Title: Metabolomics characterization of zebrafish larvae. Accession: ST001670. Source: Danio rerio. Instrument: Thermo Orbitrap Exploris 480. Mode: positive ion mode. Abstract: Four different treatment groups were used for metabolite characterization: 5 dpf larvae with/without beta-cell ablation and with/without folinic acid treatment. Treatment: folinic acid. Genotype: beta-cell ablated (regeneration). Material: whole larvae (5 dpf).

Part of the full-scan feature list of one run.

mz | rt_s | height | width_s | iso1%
215.070 | 65 | 1.2e5 | 2 | -
322.186 | 66 | 1.3e5 | 10 | 15
135.102 | 66 | 2.6e5 | 18 | 7
163.133 | 66 | 2.3e5 | 33 | -
146.064 | 67 | 2.0e5 | 42 | -
479.345 | 67 | 1.0e5 | 47 | 49
708.513 | 67 | 9.4e4 | 40 | 52
124.087 | 68 | 7.4e5 | 3 | -
85.076 | 68 | 5.7e5 | 2 | -
152.057 | 68 | 5.6e5 | 41 | 6
774.601 | 68 | 2.0e5 | 62 | 49
175.090 | 68 | 1.9e5 | 78 | -
101.071 | 68 | 1.6e5 | 6 | -
501.359 | 68 | 1.1e5 | 51 | -
103.087 | 68 | 8.1e4 | 3 | -
136.062 | 69 | 6.5e5 | 42 | -
112.051 | 69 | 2.0e5 | 42 | -
508.367 | 71 | 8.2e4 | 47 | 56
523.372 | 72 | 9.4e4 | 48 | 54
866.620 | 72 | 1.1e5 | 45 | -
330.060 | 72 | 7.9e4 | 71 | -
159.113 | 73 | 1.3e5 | 54 | -
820.585 | 73 | 8.6e4 | 49 | -
124.087 | 74 | 5.2e5 | 3 | -
85.076 | 74 | 4.7e5 | 3 | -
98.071 | 74 | 2.2e5 | 3 | -
174.128 | 74 | 1.9e5 | 92 | 13
852.604 | 74 | 1.1e5 | 73 | -
97.040 | 74 | 8.6e4 | 71 | -
808.579 | 77 | 1.3e5 | 84 | 49
734.537 | 77 | 9.3e4 | 64 | -
158.096 | 78 | 2.5e5 | 69 | 13
100.112 | 80 | 2.3e5 | 107 | -
896.631 | 80 | 7.9e4 | 72 | -
199.180 | 81 | 3.1e5 | 480 | -
85.076 | 82 | 4.3e5 | 5 | -
124.087 | 82 | 3.8e5 | 3 | -
98.071 | 82 | 3.6e5 | 3 | -
252.109 | 86 | 2.1e5 | 42 | -
89.107 | 86 | 1.2e5 | 41 | -
118.086 | 89 | 5.6e5 | 48 | -
98.071 | 95 | 6.2e5 | 3 | -
85.076 | 95 | 5.7e5 | 4 | -
332.331 | 95 | 1.0e5 | 67 | -
706.509 | 95 | 8.2e4 | 72 | -
186.058 | 96 | 8.7e4 | 44 | -
747.573 | 99 | 8.2e4 | 71 | -
246.206 | 102 | 4.8e5 | 73 | -
810.598 | 102 | 9.5e4 | 34 | -
268.104 | 104 | 3.6e5 | 43 | 10
242.981 | 105 | 2.4e5 | 4 | -
302.128 | 105 | 9.6e4 | 5 | -
289.133 | 105 | 8.3e4 | 6 | -
238.026 | 107 | 2.9e5 | 6 | 7
668.100 | 107 | 1.2e5 | 5 | 33
663.454 | 107 | 8.2e4 | 59 | -
448.107 | 107 | 3.3e5 | 4 | 18
878.180 | 107 | 2.7e5 | 4 | 45
220.999 | 107 | 1.4e5 | 6 | -
141.042 | 107 | 9.3e4 | 6 | -
883.135 | 107 | 8.2e4 | 4 | 34
446.375 | 109 | 1.4e5 | 4 | -
427.357 | 109 | 1.1e5 | 6 | -
532.355 | 109 | 1.1e5 | 4 | 37
487.297 | 109 | 1.1e5 | 5 | 28
491.292 | 109 | 9.6e4 | 6 | 34
445.368 | 109 | 8.2e4 | 4 | -
504.323 | 109 | 2.4e5 | 8 | 33
483.091 | 109 | 1.6e5 | 5 | 23
98.071 | 110 | 2.2e5 | 4 | -
85.076 | 110 | 2.1e5 | 3 | -
428.364 | 110 | 1.5e5 | 6 | -
135.055 | 110 | 1.4e5 | 6 | -
232.039 | 110 | 1.1e5 | 6 | -
249.065 | 110 | 8.8e4 | 5 | -
344.225 | 111 | 3.1e5 | 4 | 21
330.210 | 111 | 2.7e5 | 4 | 19
153.048 | 112 | 3.8e5 | 5 | 7
285.081 | 112 | 3.6e5 | 7 | 16
250.032 | 112 | 3.6e5 | 5 | 6
233.005 | 112 | 3.0e5 | 5 | -
182.081 | 112 | 2.9e5 | 5 | 10
416.267 | 112 | 2.0e5 | 6 | 18
516.209 | 112 | 1.5e5 | 5 | 36
319.284 | 112 | 1.3e5 | 5 | -
336.311 | 112 | 1.2e5 | 5 | 18
245.048 | 112 | 1.1e5 | 8 | -
316.194 | 112 | 9.2e4 | 4 | -
380.337 | 112 | 8.9e4 | 6 | -
262.038 | 112 | 8.1e4 | 5 | -
287.096 | 112 | 7.3e5 | 6 | 15
318.054 | 112 | 4.7e5 | 5 | 16
341.178 | 112 | 4.4e5 | 5 | 24
460.294 | 112 | 2.3e5 | 6 | 21
307.039 | 112 | 1.5e5 | 6 | -
301.118 | 112 | 1.4e5 | 6 | -
323.168 | 112 | 1.1e5 | 4 | -
488.325 | 112 | 8.6e4 | 6 | -
294.043 | 113 | 4.7e5 | 5 | 11
344.189 | 113 | 4.7e5 | 6 | 19
327.163 | 113 | 4.7e5 | 5 | 16
511.345 | 113 | 4.1e5 | 7 | -
309.152 | 113 | 1.2e5 | 5 | 18
529.375 | 113 | 1.0e5 | 7 | -
424.364 | 113 | 9.7e4 | 6 | -
309.054 | 114 | 1.7e5 | 5 | 14
468.390 | 114 | 9.8e4 | 6 | 33
860.571 | 114 | 2.2e5 | 7 | 54
458.234 | 114 | 1.3e5 | 5 | 34
311.237 | 114 | 1.2e5 | 6 | -
438.266 | 114 | 1.2e5 | 6 | 41
313.147 | 114 | 1.0e5 | 6 | -
464.283 | 114 | 9.7e4 | 5 | -
528.372 | 115 | 3.4e5 | 6 | -
378.267 | 115 | 1.5e5 | 5 | -
431.294 | 115 | 1.4e5 | 6 | 25
512.349 | 115 | 1.3e5 | 6 | -
392.283 | 115 | 8.6e4 | 6 | -
360.221 | 116 | 6.4e5 | 6 | 22
427.263 | 116 | 5.2e5 | 5 | 25
364.252 | 116 | 5.1e5 | 5 | 19
388.252 | 116 | 3.6e5 | 5 | 20
526.320 | 116 | 2.4e5 | 6 | 36
420.314 | 116 | 2.2e5 | 5 | 24
390.268 | 116 | 2.1e5 | 10 | 22
380.189 | 116 | 1.6e5 | 7 | 22
386.236 | 116 | 1.3e5 | 6 | -
432.218 | 116 | 1.0e5 | 6 | -
348.221 | 116 | 6.2e5 | 5 | 16
362.236 | 116 | 5.9e5 | 6 | 18
429.373 | 116 | 5.7e5 | 12 | -
85.076 | 116 | 5.6e5 | 3 | -
358.205 | 116 | 4.7e5 | 9 | 22
350.236 | 116 | 4.3e5 | 6 | 16
384.220 | 116 | 3.6e5 | 4 | 22
382.205 | 116 | 3.0e5 | 6 | 23
524.305 | 116 | 2.2e5 | 6 | 38
420.278 | 116 | 1.7e5 | 6 | 20
373.215 | 116 | 1.3e5 | 5 | 21
396.184 | 116 | 1.2e5 | 9 | -
493.262 | 116 | 1.1e5 | 6 | 25
337.143 | 116 | 1.1e5 | 90 | -
434.293 | 116 | 1.1e5 | 7 | 28
812.571 | 116 | 1.0e5 | 7 | 61
325.201 | 116 | 9.8e4 | 6 | -
513.288 | 116 | 8.9e4 | 6 | 32
511.273 | 116 | 8.6e4 | 6 | 41
336.220 | 117 | 7.7e5 | 5 | 18
394.168 | 117 | 2.0e5 | 6 | 22
418.299 | 117 | 1.5e5 | 6 | 23
270.106 | 117 | 1.4e5 | 7 | -
378.172 | 117 | 1.0e5 | 12 | -
322.205 | 118 | 6.9e5 | 6 | 19
224.092 | 118 | 5.1e5 | 6 | 12
452.247 | 118 | 1.4e5 | 8 | 24
436.309 | 118 | 1.3e5 | 6 | -
368.153 | 118 | 1.2e5 | 6 | -
261.069 | 118 | 1.0e5 | 6 | -
434.236 | 119 | 3.6e5 | 7 | 23
412.252 | 119 | 2.5e5 | 9 | 26
867.517 | 119 | 2.3e5 | 8 | 58
406.262 | 119 | 2.3e5 | 8 | 18
454.262 | 119 | 1.3e5 | 7 | -
342.137 | 119 | 1.1e5 | 6 | -
404.283 | 119 | 8.4e4 | 9 | -
308.189 | 119 | 7.8e5 | 6 | 14
330.173 | 119 | 7.1e5 | 6 | 17
318.173 | 119 | 3.3e5 | 6 | 14
814.586 | 119 | 1.9e5 | 10 | 50
460.236 | 119 | 1.2e5 | 6 | 29
344.153 | 119 | 1.1e5 | 8 | -
348.111 | 119 | 8.3e4 | 5 | -
351.076 | 120 | 7.4e5 | 7 | 17
306.173 | 120 | 5.5e5 | 6 | 15
456.242 | 120 | 4.6e5 | 6 | 25
492.311 | 120 | 4.3e5 | 6 | 36
788.573 | 120 | 3.0e5 | 9 | 50
392.247 | 120 | 2.1e5 | 8 | 23
271.119 | 120 | 2.1e5 | 7 | 21
328.157 | 120 | 1.7e5 | 17 | 21
380.116 | 120 | 9.8e4 | 6 | -
426.231 | 121 | 3.3e5 | 8 | 21
304.158 | 121 | 2.2e5 | 6 | 21
428.247 | 121 | 1.4e5 | 9 | 21
408.220 | 121 | 3.6e5 | 8 | 23
364.215 | 121 | 3.1e5 | 10 | 18
401.342 | 121 | 3.1e5 | 8 | 27
454.226 | 121 | 2.2e5 | 11 | 47
849.507 | 121 | 1.6e5 | 8 | 58
358.186 | 121 | 1.4e5 | 8 | -
532.330 | 121 | 1.3e5 | 7 | 31
446.327 | 121 | 1.2e5 | 5 | -
363.159 | 121 | 9.3e4 | 6 | -
402.195 | 121 | 9.0e4 | 6 | -
282.137 | 122 | 5.5e5 | 6 | 12
165.091 | 122 | 4.4e5 | 8 | 9
294.173 | 122 | 4.3e5 | 6 | 13
376.216 | 122 | 3.8e5 | 9 | 20
378.231 | 122 | 3.7e5 | 9 | 18
292.158 | 122 | 3.6e5 | 6 | 16
454.389 | 122 | 3.5e5 | 6 | 31
302.142 | 122 | 2.5e5 | 5 | -
394.262 | 122 | 1.9e5 | 6 | -
381.170 | 122 | 1.6e5 | 7 | 25
400.215 | 122 | 1.6e5 | 8 | -
408.278 | 122 | 1.5e5 | 6 | -
481.298 | 122 | 1.3e5 | 6 | -
887.558 | 122 | 1.2e5 | 9 | 23
390.231 | 122 | 1.1e5 | 15 | -
344.262 | 122 | 9.9e4 | 6 | -
444.311 | 122 | 9.5e4 | 5 | -
360.183 | 122 | 9.3e4 | 21 | -
404.247 | 122 | 9.2e4 | 15 | -
863.636 | 122 | 9.0e4 | 71 | -
446.073 | 122 | 8.3e4 | 6 | -
349.143 | 122 | 7.9e4 | 6 | -
376.252 | 123 | 3.0e5 | 6 | 20
318.137 | 123 | 2.6e5 | 5 | -
428.210 | 123 | 2.2e5 | 5 | 19
316.121 | 123 | 1.9e5 | 5 | -
462.174 | 123 | 1.8e5 | 8 | 35
424.215 | 123 | 1.3e5 | 11 | 26
398.199 | 123 | 1.0e5 | 10 | -
290.142 | 123 | 9.6e4 | 6 | -
402.231 | 123 | 8.5e4 | 12 | -
788.667 | 123 | 8.4e4 | 20 | -
591.395 | 123 | 8.3e4 | 8 | -
590.388 | 123 | 8.1e4 | 10 | -
380.247 | 123 | 3.4e5 | 8 | 21
330.246 | 123 | 2.3e5 | 7 | 21
470.257 | 123 | 2.1e5 | 9 | 31
233.190 | 123 | 1.4e5 | 6 | -
314.106 | 123 | 1.1e5 | 6 | -
232.027 | 123 | 1.1e5 | 6 | -
259.169 | 123 | 1.0e5 | 5 | -
342.172 | 123 | 9.7e4 | 10 | -
635.205 | 124 | 9.5e4 | 3 | -
249.000 | 125 | 7.4e5 | 6 | 7
466.176 | 125 | 4.4e5 | 5 | 18
278.142 | 125 | 3.9e5 | 8 | 13
348.184 | 125 | 3.3e5 | 12 | -
449.149 | 125 | 3.0e5 | 5 | 21
169.043 | 125 | 2.1e5 | 5 | -
274.011 | 125 | 2.0e5 | 7 | -
304.121 | 125 | 1.9e5 | 7 | -
374.127 | 125 | 1.5e5 | 6 | -
266.026 | 125 | 1.5e5 | 6 | -
363.240 | 125 | 1.0e5 | 6 | -
503.050 | 125 | 8.9e4 | 4 | -
409.332 | 125 | 8.7e4 | 7 | -
276.126 | 125 | 5.3e5 | 6 | 16
383.331 | 125 | 4.7e5 | 6 | 26
280.158 | 125 | 3.3e5 | 8 | -
354.173 | 125 | 3.1e5 | 8 | 18
444.242 | 125 | 3.0e5 | 9 | -
402.158 | 125 | 3.0e5 | 6 | 19
388.143 | 125 | 2.5e5 | 6 | 26
376.143 | 125 | 2.0e5 | 6 | 17
372.184 | 125 | 1.6e5 | 11 | 21
274.111 | 125 | 8.4e4 | 8 | -
548.161 | 125 | 8.2e4 | 6 | -
219.174 | 125 | 7.9e4 | 6 | -
418.189 | 125 | 7.9e4 | 5 | -
446.179 | 126 | 1.0e5 | 9 | 36
290.069 | 126 | 8.6e4 | 6 | -
362.127 | 126 | 8.6e4 | 6 | -
393.170 | 127 | 8.2e4 | 6 | -
451.165 | 127 | 4.6e5 | 6 | 18
346.168 | 127 | 3.7e5 | 8 | 17
366.231 | 127 | 2.8e5 | 7 | 20
374.200 | 127 | 2.8e5 | 9 | 18
334.169 | 127 | 2.5e5 | 6 | -
362.200 | 127 | 2.4e5 | 9 | 18
476.231 | 127 | 2.1e5 | 7 | 28
253.086 | 127 | 1.7e5 | 6 | -
430.263 | 127 | 1.4e5 | 6 | -
810.527 | 127 | 1.4e5 | 8 | 50
442.226 | 127 | 1.2e5 | 15 | -
466.120 | 127 | 1.1e5 | 6 | -
538.520 | 127 | 1.0e5 | 8 | -
816.599 | 127 | 1.0e5 | 10 | 59
468.191 | 127 | 9.7e4 | 6 | -
225.091 | 127 | 7.9e4 | 6 | -
322.168 | 128 | 5.2e5 | 6 | 16
548.325 | 128 | 3.4e5 | 8 | 27
352.215 | 128 | 3.4e5 | 8 | 20
264.126 | 128 | 3.0e5 | 6 | 12
266.142 | 128 | 1.7e5 | 7 | -
250.111 | 129 | 3.2e5 | 7 | -
422.257 | 129 | 8.2e4 | 9 | -
350.200 | 130 | 5.7e5 | 11 | 17
392.186 | 130 | 2.6e5 | 8 | 32
252.126 | 130 | 2.3e5 | 5 | -
312.217 | 130 | 2.2e5 | 6 | -
370.145 | 130 | 1.3e5 | 5 | -
253.122 | 130 | 1.1e5 | 7 | -
359.164 | 131 | 7.7e5 | 5 | 27
386.163 | 131 | 5.7e5 | 6 | 23
320.153 | 131 | 4.9e5 | 6 | 17
429.373 | 131 | 4.7e5 | 6 | -
284.122 | 131 | 4.6e5 | 8 | -
260.168 | 131 | 3.2e5 | 6 | -
341.154 | 131 | 2.9e5 | 6 | 28
350.163 | 131 | 9.3e4 | 8 | -
323.143 | 131 | 9.1e4 | 6 | -
430.380 | 132 | 6.9e5 | 6 | 34
320.189 | 132 | 5.8e5 | 8 | 15
306.173 | 132 | 5.8e5 | 6 | 16
624.447 | 132 | 5.6e5 | 6 | 37
610.432 | 132 | 2.1e5 | 6 | 31
426.195 | 132 | 1.7e5 | 6 | 25
606.413 | 132 | 1.2e5 | 4 | 58
272.222 | 132 | 1.1e5 | 10 | -
360.275 | 132 | 1.0e5 | 6 | -
440.210 | 132 | 9.1e4 | 9 | -
327.253 | 132 | 8.6e4 | 8 | -
303.136 | 132 | 8.5e4 | 4 | -
499.353 | 132 | 3.4e5 | 5 | 33
338.200 | 132 | 2.5e5 | 8 | 22
596.416 | 132 | 1.7e5 | 5 | -
358.295 | 132 | 1.2e5 | 6 | -
346.132 | 132 | 1.1e5 | 7 | -
344.280 | 132 | 1.1e5 | 8 | -
236.165 | 132 | 9.1e4 | 5 | -
271.227 | 132 | 8.7e4 | 5 | -
278.183 | 132 | 8.7e4 | 10 | -
309.206 | 133 | 7.2e5 | 12 | -
313.238 | 133 | 6.7e5 | 8 | 19
336.184 | 133 | 6.0e5 | 6 | 15
786.528 | 133 | 4.1e5 | 9 | 48
328.212 | 133 | 3.7e5 | 10 | 24
349.274 | 133 | 2.2e5 | 5 | -
597.488 | 133 | 2.1e5 | 10 | 40
335.220 | 133 | 2.0e5 | 5 | -
299.162 | 133 | 1.2e5 | 5 | -
538.244 | 133 | 1.2e5 | 5 | -
314.132 | 133 | 1.2e5 | 7 | -
308.153 | 133 | 1.1e5 | 5 | -
326.196 | 134 | 6.0e5 | 5 | 18
318.173 | 134 | 3.2e5 | 5 | -
494.193 | 134 | 2.3e5 | 6 | -
507.176 | 134 | 1.4e5 | 5 | -
82.053 | 134 | 5.1e5 | 77 | -
557.287 | 134 | 4.7e5 | 6 | 32
812.544 | 134 | 4.3e5 | 10 | 49
539.277 | 134 | 4.2e5 | 5 | 30
564.320 | 134 | 3.8e5 | 5 | 28
281.211 | 134 | 3.0e5 | 9 | -
623.504 | 134 | 2.0e5 | 9 | 39
473.338 | 134 | 1.7e5 | 5 | -
372.147 | 134 | 1.1e5 | 6 | -
404.100 | 134 | 9.8e4 | 6 | -
838.558 | 134 | 8.9e4 | 10 | -
394.226 | 134 | 8.6e4 | 12 | -
407.186 | 134 | 8.5e4 | 4 | -
407.302 | 135 | 4.8e5 | 7 | 23
329.153 | 135 | 4.1e5 | 7 | 27
574.315 | 135 | 2.8e5 | 6 | 44
358.222 | 135 | 2.1e5 | 9 | -
209.096 | 135 | 1.8e5 | 5 | -
328.248 | 135 | 1.7e5 | 9 | -
310.200 | 135 | 1.5e5 | 7 | -
324.184 | 135 | 1.3e5 | 14 | -
800.617 | 135 | 1.0e5 | 70 | -
296.152 | 135 | 9.5e4 | 5 | -
250.119 | 135 | 9.4e4 | 3 | -
809.544 | 135 | 9.0e4 | 6 | -
474.341 | 135 | 8.9e4 | 3 | -
413.305 | 135 | 8.2e4 | 3 | -
387.139 | 136 | 7.4e5 | 7 | -
342.227 | 136 | 4.1e5 | 7 | 29
398.241 | 136 | 2.5e5 | 5 | -
317.211 | 136 | 2.3e5 | 7 | -
209.117 | 136 | 2.0e5 | 11 | -
621.400 | 136 | 1.9e5 | 11 | -
313.159 | 136 | 1.6e5 | 6 | -
452.373 | 136 | 1.4e5 | 6 | -
788.541 | 136 | 1.4e5 | 14 | -
291.232 | 136 | 1.0e5 | 8 | -
296.194 | 136 | 1.0e5 | 11 | -
436.146 | 136 | 1.0e5 | 5 | -
319.227 | 136 | 9.9e4 | 9 | -
431.068 | 136 | 9.9e4 | 5 | -
543.209 | 136 | 9.3e4 | 5 | -
253.195 | 136 | 8.4e4 | 3 | -
416.264 | 136 | 8.2e4 | 5 | -
555.296 | 136 | 6.4e5 | 7 | 29
475.339 | 136 | 5.4e5 | 7 | 25
372.128 | 136 | 4.9e5 | 9 | 24
269.086 | 136 | 4.2e5 | 7 | -
453.357 | 136 | 3.4e5 | 6 | 35
564.356 | 136 | 3.2e5 | 10 | 33
221.117 | 136 | 3.1e5 | 9 | -
279.196 | 136 | 2.8e5 | 9 | -
293.175 | 136 | 2.7e5 | 9 | -
751.510 | 136 | 2.7e5 | 5 | 36
406.205 | 136 | 2.6e5 | 6 | 29
283.190 | 136 | 2.5e5 | 10 | -
381.315 | 136 | 2.3e5 | 6 | -
460.151 | 136 | 2.2e5 | 4 | -
